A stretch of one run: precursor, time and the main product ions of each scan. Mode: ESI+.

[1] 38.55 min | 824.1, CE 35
- 778.6 <19>
- 779.4 <20>
- 788.0 <18>
- 792.1 <24>
- 795.3 <24>
- 799.4 <25>
- 804.9 <35>
- 810.5 <100>
- 811.8 <72>

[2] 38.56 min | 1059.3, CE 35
- 810.6 <53>
- 892.5 <39>
- 923.6 <29>
- 962.7 <67>
- 989.9 <28>
- 991.3 <32>
- 1001.4 <50>
- 1002.3 <20>
- 1006.3 <20>
- 1016.9 <38>
- 1017.8 <77>
- 1022.6 <34>
- 1024.8 <26>
- 1027.3 <100>
- 1030.9 <20>
- 1038.5 <33>
- 1045.4 <23>

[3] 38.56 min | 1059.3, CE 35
- 810.5 <46>
- 811.6 <21>
- 892.4 <24>
- 923.7 <26>
- 962.7 <48>
- 990.7 <19>
- 991.5 <21>
- 1000.9 <26>
- 1001.9 <34>
- 1016.9 <39>
- 1017.8 <72>
- 1018.5 <36>
- 1022.7 <27>
- 1027.3 <100>
- 1028.0 <22>
- 1038.1 <25>
- 1038.9 <43>
- 1042.9 <29>
- 1044.5 <26>

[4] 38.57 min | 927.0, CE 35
- 777.8 <28>
- 810.6 <100>
- 811.5 <35>
- 869.4 <39>
- 879.9 <29>
- 881.2 <47>
- 890.5 <62>
- 892.5 <61>
- 899.0 <36>
- 902.8 <84>
- 903.5 <42>
- 908.6 <38>
- 911.4 <26>
- 913.8 <57>
- 915.0 <31>

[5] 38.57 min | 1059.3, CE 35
- 810.6 <70>
- 892.3 <46>
- 909.1 <34>
- 923.9 <46>
- 962.9 <43>
- 991.3 <46>
- 1001.3 <96>
- 1017.7 <93>
- 1027.2 <100>
- 1028.0 <78>
- 1036.2 <33>
- 1038.2 <37>
- 1041.3 <50>
- 1044.3 <51>

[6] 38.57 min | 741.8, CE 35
- 405.9 <29>
- 708.4 <30>
- 711.0 <65>
- 712.9 <25>
- 714.4 <31>
- 726.9 <28>
- 727.9 <33>
- 729.6 <34>
- 730.7 <36>
- 731.6 <47>
- 732.6 <100>

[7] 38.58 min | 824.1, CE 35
- 405.8 <20>
- 739.1 <20>
- 783.0 <23>
- 792.7 <21>
- 793.6 <30>
- 795.7 <21>
- 800.2 <42>
- 802.9 <20>
- 810.0 <55>
- 810.7 <96>
- 811.9 <100>
- 813.9 <34>

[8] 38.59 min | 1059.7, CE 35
- 810.4 <75>
- 888.2 <34>
- 923.4 <34>
- 957.8 <46>
- 962.3 <60>
- 989.4 <71>
- 990.2 <31>
- 992.8 <31>
- 1001.5 <65>
- 1002.3 <42>
- 1015.4 <35>
- 1017.8 <100>
- 1022.5 <57>
- 1027.0 <30>
- 1027.7 <36>
- 1031.1 <40>

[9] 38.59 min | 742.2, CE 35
- 406.1 <26>
- 668.6 <21>
- 692.7 <18>
- 710.6 <20>
- 711.2 <33>
- 713.1 <24>
- 720.2 <20>
- 726.6 <27>
- 729.9 <93>
- 730.8 <56>
- 732.7 <100>

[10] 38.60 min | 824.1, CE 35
- 406.0 <17>
- 667.6 <15>
- 756.2 <15>
- 760.3 <14>
- 770.5 <12>
- 777.5 <18>
- 793.1 <18>
- 794.5 <30>
- 797.5 <12>
- 799.7 <14>
- 805.1 <24>
- 810.4 <100>
- 811.7 <53>
- 812.8 <14>

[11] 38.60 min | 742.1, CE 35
- 405.8 <42>
- 583.8 <38>
- 708.1 <23>
- 709.4 <24>
- 710.6 <23>
- 711.4 <22>
- 713.3 <43>
- 714.4 <44>
- 720.1 <24>
- 722.0 <59>
- 727.1 <77>
- 730.9 <60>
- 732.8 <100>

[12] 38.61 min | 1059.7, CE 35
- 810.6 <58>
- 811.5 <26>
- 892.7 <23>
- 923.6 <43>
- 963.0 <22>
- 990.2 <22>
- 991.3 <37>
- 1001.4 <100>
- 1006.5 <24>
- 1013.3 <37>
- 1017.1 <65>
- 1017.8 <53>
- 1024.8 <25>
- 1027.4 <90>
- 1031.4 <25>
- 1037.3 <22>
- 1038.6 <24>
- 1041.5 <29>
- 1046.1 <26>

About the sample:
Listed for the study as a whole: food metagenome, blank sample
MS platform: LTQ-FT (Thermo Fisher Scientific)
This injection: organism: food metagenome; food: Cheese (Parmesan)
Project: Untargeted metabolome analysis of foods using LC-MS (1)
